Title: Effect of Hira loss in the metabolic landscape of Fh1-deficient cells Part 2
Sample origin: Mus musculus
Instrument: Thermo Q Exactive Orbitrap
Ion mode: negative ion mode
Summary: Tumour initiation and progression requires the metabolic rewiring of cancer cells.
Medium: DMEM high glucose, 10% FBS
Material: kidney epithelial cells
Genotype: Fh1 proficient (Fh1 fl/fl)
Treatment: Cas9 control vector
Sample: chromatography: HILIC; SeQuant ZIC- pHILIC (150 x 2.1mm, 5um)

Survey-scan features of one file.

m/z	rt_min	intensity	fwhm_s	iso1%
171.832	8.45	2.2e5	13	-
324.099	8.45	8.3e4	5	-
129.056	8.47	5.6e5	402	-
110.025	8.47	1.4e5	53	-
99.020	8.47	1.0e5	38	-
146.013	8.47	8.5e4	10	-
98.025	8.50	8.0e5	8	-
130.087	8.50	4.4e5	180	-
239.030	8.50	3.8e5	11	-
92.022	8.50	2.5e5	227	-
239.060	8.50	1.8e5	85	-
124.122	8.50	1.7e5	54	-
241.028	8.50	1.1e5	11	-
219.164	8.50	9.3e4	11	-
399.132	8.52	1.4e5	28	-
450.119	8.52	1.0e5	13	-
224.013	8.52	1.0e5	24	-
335.050	8.54	2.1e5	9	-
164.039	8.54	2.0e5	13	-
370.116	8.54	8.4e4	15	-
173.093	8.56	9.1e5	15	11
392.160	8.56	5.5e5	19	18
203.054	8.56	5.0e5	18	-
213.186	8.56	1.7e5	79	-
346.118	8.56	1.4e5	11	-
355.173	8.58	2.5e5	10	-
115.051	8.58	1.5e5	21	-
355.107	8.58	1.2e5	15	-
197.808	8.60	3.2e5	6	-
161.057	8.60	2.1e5	15	-
219.164	8.60	1.1e5	40	-
109.041	8.60	1.0e5	14	-
219.184	8.60	9.6e4	29	-
297.130	8.62	9.5e4	8	-
419.204	8.64	4.5e5	28	20
202.072	8.64	3.0e5	14	-
209.067	8.64	1.2e5	25	-
343.136	8.64	1.2e5	13	-
351.178	8.66	6.4e5	14	15
85.030	8.66	5.6e5	13	-
244.067	8.66	3.2e5	20	-
310.115	8.66	2.0e5	16	-
300.130	8.66	9.7e4	10	-
206.047	8.68	1.9e5	21	-
243.046	8.68	9.3e4	15	-
134.895	8.70	6.1e5	6	-
134.061	8.70	3.1e5	171	-
377.143	8.70	2.0e5	20	-
250.037	8.70	1.2e5	19	-
241.145	8.73	1.5e5	56	-
219.186	8.75	1.2e5	38	-
71.014	8.79	2.7e5	8	-
456.203	8.79	2.5e5	15	26
267.096	8.79	2.3e5	13	-
149.061	8.79	8.5e4	60	-
784.151	8.81	2.9e5	16	36
478.184	8.81	1.9e5	13	24
429.142	8.81	1.4e5	14	-
113.025	8.83	6.8e5	6	-
202.084	8.83	1.5e5	18	-
447.160	8.83	8.9e4	11	-
456.131	8.85	1.8e5	11	-
267.025	8.85	1.2e5	12	-
485.128	8.87	1.8e5	10	-
425.107	8.87	1.3e5	12	-
221.150	8.87	1.0e5	53	-
302.073	8.87	9.6e4	17	-
73.030	8.89	8.8e5	15	-
188.057	8.89	2.1e5	12	-
216.088	8.89	9.6e4	16	-
240.144	8.89	9.2e4	36	-
78.958	8.89	8.5e4	11	-
219.167	8.89	8.4e4	20	-
361.136	8.91	9.6e4	24	-
606.242	8.91	9.0e4	19	-
126.056	8.91	8.6e4	17	-
87.009	8.93	7.4e5	25	-
368.125	8.93	4.2e5	29	-
275.054	8.95	9.9e5	22	12
103.999	8.95	5.3e5	46	-
232.094	8.95	3.4e5	31	-
118.051	8.98	8.2e5	7	-
178.072	8.98	7.3e5	14	10
95.976	8.98	2.2e5	14	-
601.232	8.98	2.1e5	19	-
210.081	8.98	1.3e5	27	-
120.046	8.98	1.2e5	53	-
463.094	8.98	1.2e5	19	-
261.060	8.98	8.9e4	17	-
234.042	8.98	8.5e4	22	-
85.030	9.00	7.2e5	31	-
186.088	9.00	5.3e5	15	10
78.919	9.00	1.9e5	35	-
300.112	9.00	1.8e5	20	-
153.017	9.00	1.5e5	17	-
201.038	9.00	1.1e5	17	-
344.099	9.00	1.1e5	11	-
623.214	9.00	9.9e4	20	-
153.072	9.00	8.8e4	44	-
355.098	9.00	8.2e4	15	-
465.198	9.02	1.5e5	22	-
188.068	9.02	1.0e5	15	-
132.067	9.02	1.0e5	10	-
406.172	9.02	8.5e4	20	-
141.056	9.02	8.3e4	71	-
87.009	9.04	8.7e5	10	-
273.121	9.04	5.4e5	16	9
473.239	9.04	1.8e5	17	-
113.061	9.04	1.7e5	152	-
248.058	9.04	1.5e5	17	-
299.099	9.04	1.3e5	35	-
270.102	9.04	1.1e5	30	-
260.058	9.04	1.0e5	15	-
191.067	9.06	1.1e6	16	-
149.046	9.06	4.2e5	42	-
239.077	9.06	2.7e5	26	-
427.126	9.06	2.2e5	22	-
391.148	9.06	1.9e5	25	-
141.017	9.06	1.8e5	19	-
330.123	9.06	1.7e5	17	-
381.102	9.06	1.6e5	19	-
283.030	9.06	1.5e5	17	-
312.130	9.06	1.0e5	9	-
267.072	9.06	9.6e4	11	-
131.035	9.08	6.4e5	53	-
215.044	9.08	2.5e5	26	-
215.043	9.08	1.8e5	12	-
525.219	9.08	1.3e5	17	-
111.045	9.08	8.4e4	53	-
213.079	9.10	3.2e5	226	-
74.025	9.10	1.9e5	21	-
173.082	9.10	1.3e5	66	-
227.093	9.10	1.2e5	50	-
321.080	9.10	1.1e5	12	-
592.190	9.10	1.1e5	19	-
215.047	9.10	9.6e4	25	-
390.145	9.12	1.0e6	39	-
383.115	9.12	2.8e5	14	27
326.146	9.12	1.7e5	10	-
93.019	9.12	1.5e5	17	-
146.082	9.12	1.2e5	11	-
479.079	9.12	1.1e5	29	-
358.136	9.14	4.0e5	24	-
119.071	9.14	1.1e5	54	-
264.161	9.14	8.4e4	19	-
73.030	9.16	9.5e5	26	-
103.040	9.16	1.8e5	61	-
94.038	9.16	1.8e5	124	-
169.123	9.16	1.2e5	51	-
173.045	9.16	1.1e5	39	-
386.183	9.16	1.0e5	35	-
102.056	9.18	5.4e5	76	-
74.025	9.18	3.7e5	5	-
320.097	9.18	2.4e5	21	-
130.095	9.18	1.8e5	114	-
125.024	9.18	1.7e5	22	-
185.118	9.18	1.2e5	9	-
243.087	9.18	1.2e5	15	-
690.167	9.18	1.1e5	19	-
301.134	9.18	9.7e4	6	-
376.092	9.18	8.5e4	17	-
118.046	9.20	5.2e5	14	-
215.022	9.20	3.0e5	34	-
139.007	9.20	2.5e5	31	-
293.011	9.20	1.4e5	35	-
400.132	9.22	3.0e5	11	-
118.038	9.22	2.6e5	5	-
118.057	9.22	2.6e5	15	-
385.116	9.22	2.3e5	24	-
298.137	9.22	2.3e5	15	-
118.044	9.22	2.1e5	6	-
298.062	9.22	1.9e5	16	-
118.063	9.22	1.7e5	15	-
195.024	9.22	1.5e5	5	-
298.172	9.22	1.1e5	19	-
118.087	9.22	1.0e5	14	-
300.130	9.25	9.2e5	17	-
98.025	9.25	8.5e5	70	-
74.025	9.25	6.2e5	5	-
382.104	9.25	4.2e5	22	-
176.010	9.25	2.8e5	9	-
99.045	9.25	2.8e5	77	-
368.156	9.25	2.1e5	35	-
272.087	9.25	2.1e5	11	-
259.105	9.25	1.7e5	15	-
322.095	9.25	1.4e5	10	-
118.015	9.25	1.3e5	15	-
510.103	9.25	1.3e5	26	-
387.098	9.25	1.0e5	11	-
299.015	9.25	1.0e5	6	-
340.071	9.25	9.4e4	12	-
375.115	9.27	5.0e5	17	-
177.040	9.27	3.3e5	14	-
127.077	9.27	2.6e5	161	-
75.009	9.27	2.1e5	5	-
160.062	9.27	2.1e5	16	-
342.134	9.27	1.4e5	14	-
238.010	9.27	1.2e5	7	-
611.220	9.27	1.2e5	6	-
95.976	9.27	1.2e5	12	-
